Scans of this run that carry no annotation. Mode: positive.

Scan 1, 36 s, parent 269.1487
strong (>30%): 269.1500
medium (5-30%): 81.0685 101.0592 109.0264 124.1156 137.0685 138.0537 138.1011 144.0622 149.0950 153.1250 168.0582 169.0954 203.9308 207.1116 224.1614 225.0882 248.0341 254.1209
weak (<5%): 133.0702 185.1229 224.0596

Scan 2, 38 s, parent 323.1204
strong (>30%): 323.1207
medium (5-30%): 85.0847 124.0331 131.0703 134.0907 149.0690 158.0903 170.0624 175.0778 189.0308 194.0022 199.0698 220.1029 226.1283 232.0984 240.0844 242.0698 242.1104 250.9524 251.0933 264.0860 306.1379

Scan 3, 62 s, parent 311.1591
strong (>30%): 311.1586
medium (5-30%): 128.0686 150.0612 196.0717 211.1027 236.0893 265.0814 270.1306 280.0916 309.1333 309.2006
weak (<5%): 83.0452 93.0463 163.0809 232.0971 245.0562 251.9863 252.1190 260.0803 281.1570 294.1368 308.1631

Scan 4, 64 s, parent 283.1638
strong (>30%): 283.1646
medium (5-30%): 83.0544 83.0863 86.0951 89.0621 103.0711 149.1295 165.1019 166.0933 182.1397 183.1080 200.0238 207.0226 237.7646 242.0071 247.1701 260.0625 269.0114 281.1815

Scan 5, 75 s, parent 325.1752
strong (>30%): 225.1235 325.1775
medium (5-30%): 84.0785 107.0664 125.0744 137.1280 138.0539 140.0069 148.1028 165.1018 177.0622 191.0127 195.1243 225.0572 225.0859 226.1432 265.1057 265.1361 270.0787 292.0208 298.9632 323.0944

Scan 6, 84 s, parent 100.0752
strong (>30%): 100.0772
medium (5-30%): 96.5078

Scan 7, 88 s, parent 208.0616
strong (>30%): 162.0557 208.0576
medium (5-30%): 96.0462 107.9961 144.0488 158.0112 163.0594 165.1198 173.0131 174.9939 176.8087 182.0256 182.9914 191.0662 195.8299

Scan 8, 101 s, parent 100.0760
strong (>30%): 100.0754
medium (5-30%): 97.0269

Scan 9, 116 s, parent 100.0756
strong (>30%): 100.0747
medium (5-30%): 97.0125

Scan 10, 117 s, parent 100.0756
strong (>30%): 100.0757
medium (5-30%): 76.0145

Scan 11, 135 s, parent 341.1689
strong (>30%): 341.1720
medium (5-30%): 108.0461 123.0467 138.0671 150.0252 161.0751 161.1061 162.0757 181.1082 187.0825 205.0902 205.1119 209.0779 224.1371 225.1543 236.1088 242.1162 250.9795 253.1384 285.1204 285.6836 326.0609

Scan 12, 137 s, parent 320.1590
strong (>30%): 320.1607
medium (5-30%): 86.0923 117.0691 128.0657 142.0505 146.0318 157.0872 179.0784 180.0702 187.0510 204.0781 205.0909 219.1097 221.1321 232.1152 260.1326 261.1406 262.1649 288.1385 290.1474 296.1726 318.1702

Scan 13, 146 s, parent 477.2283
strong (>30%): 477.2294
medium (5-30%): 84.0827 86.0433 132.0103 147.0760 172.0809 187.0970 190.0101 214.0689 220.1137 229.1390 238.0249 266.1778 293.1815 309.0918 315.1288 407.1632 444.1866 458.2177 462.2400 471.0316 475.1858

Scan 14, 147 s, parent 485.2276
strong (>30%): 423.2265
medium (5-30%): 180.1001 294.1490 424.2320 425.2332 439.2246 467.2169 485.2258
weak (<5%): 120.0798 181.1126 182.1011 224.1096 244.1338 295.1567 363.2140 405.2094 408.2122 468.2193 469.2254 483.1916 483.2465 483.2809

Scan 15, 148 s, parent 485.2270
strong (>30%): 423.2262 424.2293
medium (5-30%): 180.1019 295.1574 363.2056 439.2182 467.2160 468.2156 485.2264
weak (<5%): 121.0888 122.0949 181.1047 182.1170 223.0726 224.1059 294.1516 307.1944 316.1800 350.1983 351.2061 425.2310 440.2220

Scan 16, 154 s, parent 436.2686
strong (>30%): 116.0701 117.0708 134.0800 197.1317 434.1647 434.2093
medium (5-30%): 83.0584 105.0385 160.0576 165.0731 196.1012 212.1077 214.0475 232.1747 239.1807 257.1906 259.1075 288.1487 389.2019 392.1669 434.2513 436.2621

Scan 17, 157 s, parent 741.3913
strong (>30%): 741.3890
weak (<5%): 190.1054 211.0893 226.1154 241.1011 302.1420 311.1811 332.1590 397.1725 403.6993 409.1656 426.1535 440.1322 500.1326 548.1403 690.7797 695.1820 720.4146 721.4208 736.4449 737.4214 738.3712

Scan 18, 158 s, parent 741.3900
strong (>30%): 741.3911
medium (5-30%): 118.0668 214.1276 241.1194 272.1320 436.2144 526.7047 684.8313 738.4324
weak (<5%): 156.0778 172.0709 181.0512 267.1116 270.1640 346.2340 361.1321 362.1483 490.1350 510.1454 540.1447 652.1848 739.5612

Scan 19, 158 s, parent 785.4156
strong (>30%): 785.4129
weak (<5%): 119.0481 119.0889 122.0198 128.0712 159.0871 164.1070 172.0650 175.0620 211.1212 220.0945 257.9559 383.0591 399.8837 401.1299 421.1394 437.1549 463.1945 602.5534 739.9919 782.3278 782.4044

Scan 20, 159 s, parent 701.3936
strong (>30%): 701.3942
medium (5-30%): 86.0968 115.0522 159.0899 164.1081 211.1458 219.1123 246.1164 287.1672 293.1285 298.1250 301.1337 306.1072 309.1366 316.1128 330.1413 357.1553 370.1375 397.1640 497.1867 698.3589 699.3380

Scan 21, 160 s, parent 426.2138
strong (>30%): 426.2139
medium (5-30%): 89.0594 99.0438 130.0570 172.0922 188.1087 196.0916 207.0981 210.1160 243.1526 249.0250 249.0759 252.1282 261.1364 294.0768 307.1867 341.0712 383.0613 423.7072 424.1298 424.1714 424.2096

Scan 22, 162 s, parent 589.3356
strong (>30%): 89.0609 133.0848 137.0600 586.3067 586.8022
medium (5-30%): 84.0828 86.0938 90.0661 111.0428 134.0857 145.0102 180.0637 232.1138 259.1037 265.1487 288.0852 509.5627 525.2900 560.2667 587.2252 587.2548 587.3304

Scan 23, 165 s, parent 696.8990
strong (>30%): 89.0595 133.0847
medium (5-30%): 174.0738 177.1093 196.0876 201.1092 207.0493 221.1300 233.0658 243.1200 251.0802 261.1310 283.1792 287.1513 349.1829 370.1311 393.2107 437.2435 438.2458 445.2439 481.2444 674.3553

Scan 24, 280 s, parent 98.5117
strong (>30%): 87.0039 96.0091
medium (5-30%): 86.0071

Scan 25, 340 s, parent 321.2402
strong (>30%): 102.9458 121.0668 131.9890 141.1293 300.0226 319.2162

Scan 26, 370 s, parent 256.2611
strong (>30%): 256.2606
medium (5-30%): 88.0766 102.0897 116.0023 137.0908 150.9634 175.0883 183.0312 209.9801
weak (<5%): 111.8684 151.9849

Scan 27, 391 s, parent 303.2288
strong (>30%): 303.2265
medium (5-30%): 80.0497 109.0652 121.9463 154.9794 169.0853 177.1236 179.1083 181.0448 184.9873 208.1033 218.8811 235.1323 239.8844 244.0940 249.1855 259.0697 259.1150 261.1405 287.2388 301.1401

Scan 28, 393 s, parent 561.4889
strong (>30%): 83.0871 417.3725 561.4932
medium (5-30%): 81.0546 81.0697 123.1175 133.1080 137.0738 137.1302 141.0141 153.1634 159.1200 161.1292 169.1217 259.1610 281.2364 317.2923 319.1296 391.3527 449.3614 470.2111 543.4793

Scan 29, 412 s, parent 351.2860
strong (>30%): 351.2822
medium (5-30%): 99.1162 122.0736 135.0835 171.0638 191.1179 249.1057 293.1317 313.1545 319.2156 349.1917

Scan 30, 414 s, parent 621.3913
strong (>30%): 621.3918
weak (<5%): 177.0857 312.1608 529.3308 530.3322

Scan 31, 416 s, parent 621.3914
strong (>30%): 621.3945
weak (<5%): 121.0988 123.0423 134.0697 191.1014 197.0816 233.1116 245.9132 265.1402 267.9464 270.2550 312.1722 325.1783 345.0596 352.1976 397.1372 418.0687 494.0195 500.3558 529.3405 535.2542 588.4681

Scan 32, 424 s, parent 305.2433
strong (>30%): 83.0508 115.0771 139.1081 151.0115 164.1072 169.1499 201.0664 218.9995 227.1303 244.0787 248.0014 303.1262

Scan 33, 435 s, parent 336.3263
strong (>30%): 336.3230
medium (5-30%): 97.0648
weak (<5%): 95.0832 96.0861 98.0581 100.0778 111.1152 123.1191 140.1042 145.0501 179.0588 193.1577 205.0899 211.1904 222.8945 257.0767 263.2345 280.2581 281.2094 312.7166 317.1636 334.3141

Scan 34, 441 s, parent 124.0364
strong (>30%): 83.0607 124.0383

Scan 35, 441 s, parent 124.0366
strong (>30%): 124.0356
medium (5-30%): 83.0593

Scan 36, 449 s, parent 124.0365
strong (>30%): 124.0357 124.0851
medium (5-30%): 123.0829 123.0969

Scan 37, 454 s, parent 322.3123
strong (>30%): 322.3087
medium (5-30%): 86.0918 138.0878 210.0948 237.0483
weak (<5%): 98.1054 112.0468 179.0682 191.0728 197.0827 266.2474 304.1586

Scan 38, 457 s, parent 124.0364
strong (>30%): 124.0365
medium (5-30%): 97.0092 115.9641

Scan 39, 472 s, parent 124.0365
strong (>30%): 83.0600 124.0360

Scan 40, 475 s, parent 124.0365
strong (>30%): 124.0382 124.0873
medium (5-30%): 123.1121 123.9631
weak (<5%): 123.0821

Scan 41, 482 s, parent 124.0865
strong (>30%): 124.0871
medium (5-30%): 123.9612 124.0364 124.0484
weak (<5%): 123.0681

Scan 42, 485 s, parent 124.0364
strong (>30%): 83.0552 107.0629 124.0386

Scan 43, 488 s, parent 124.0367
strong (>30%): 124.0871
medium (5-30%): 123.9648 124.0373
weak (<5%): 123.0500 123.0780 123.0924 123.1177

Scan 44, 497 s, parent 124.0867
strong (>30%): 124.0856
medium (5-30%): 124.0371
weak (<5%): 123.0949

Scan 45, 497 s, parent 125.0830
strong (>30%): 125.0836
medium (5-30%): 83.0506 85.0583

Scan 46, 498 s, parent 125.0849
strong (>30%): 125.0814
medium (5-30%): 83.0552 84.0441 105.0675

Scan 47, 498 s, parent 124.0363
strong (>30%): 84.0527 96.0440 124.0348

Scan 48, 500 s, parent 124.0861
strong (>30%): 124.0860
medium (5-30%): 123.0920 124.0348

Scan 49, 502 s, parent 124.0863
strong (>30%): 124.0853
medium (5-30%): 84.0498

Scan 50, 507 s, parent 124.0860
strong (>30%): 124.0861
weak (<5%): 83.0569

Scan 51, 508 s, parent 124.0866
strong (>30%): 124.0868
medium (5-30%): 123.0842 124.0377

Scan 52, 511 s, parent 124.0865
strong (>30%): 124.0858
medium (5-30%): 84.0457

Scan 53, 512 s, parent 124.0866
strong (>30%): 124.0858
medium (5-30%): 124.0378
weak (<5%): 123.0962 123.9635

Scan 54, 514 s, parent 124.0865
strong (>30%): 124.0868
medium (5-30%): 123.0812 124.0363

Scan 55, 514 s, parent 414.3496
strong (>30%): 151.0756 414.3484
medium (5-30%): 109.0682 121.0625 135.0591 150.0729 157.0554 191.1003 219.1365 276.2108 285.1262 317.2525 412.3472
weak (<5%): 103.0757 123.0804 137.0582 152.0578 164.0788 165.0868 205.1096 209.0760 284.1431

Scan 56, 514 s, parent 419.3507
strong (>30%): 153.0564 419.3549
medium (5-30%): 100.0479 101.0619 111.0467 126.0621 135.0775 137.0620 141.0573 154.0469 154.0932 190.0845 199.1215 238.1556 251.0873 256.1226 284.8128 313.0867 416.3732

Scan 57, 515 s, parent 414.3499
strong (>30%): 414.3488
medium (5-30%): 150.0654 151.0738
weak (<5%): 97.1031 115.0450 123.0352 123.0803 125.1015 135.0801 137.1329 150.0907 152.0793 163.0789 165.0947 173.0969 175.0766 191.1060 206.1262 218.1070 251.1111 311.3006 412.3571

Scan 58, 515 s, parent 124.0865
strong (>30%): 124.0869
medium (5-30%): 123.0829 123.9644 124.0408

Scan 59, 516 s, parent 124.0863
strong (>30%): 124.0867
weak (<5%): 83.0585

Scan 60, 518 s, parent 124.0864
strong (>30%): 124.0862
weak (<5%): 83.0600

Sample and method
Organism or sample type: Homo sapiens
MS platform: maXis
Sample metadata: material: feces; clinical group: healthy; method: reverse phase C18, ESI positive, maXis II; extract: methanol-water (1:1)
Dataset: twin study
MassIVE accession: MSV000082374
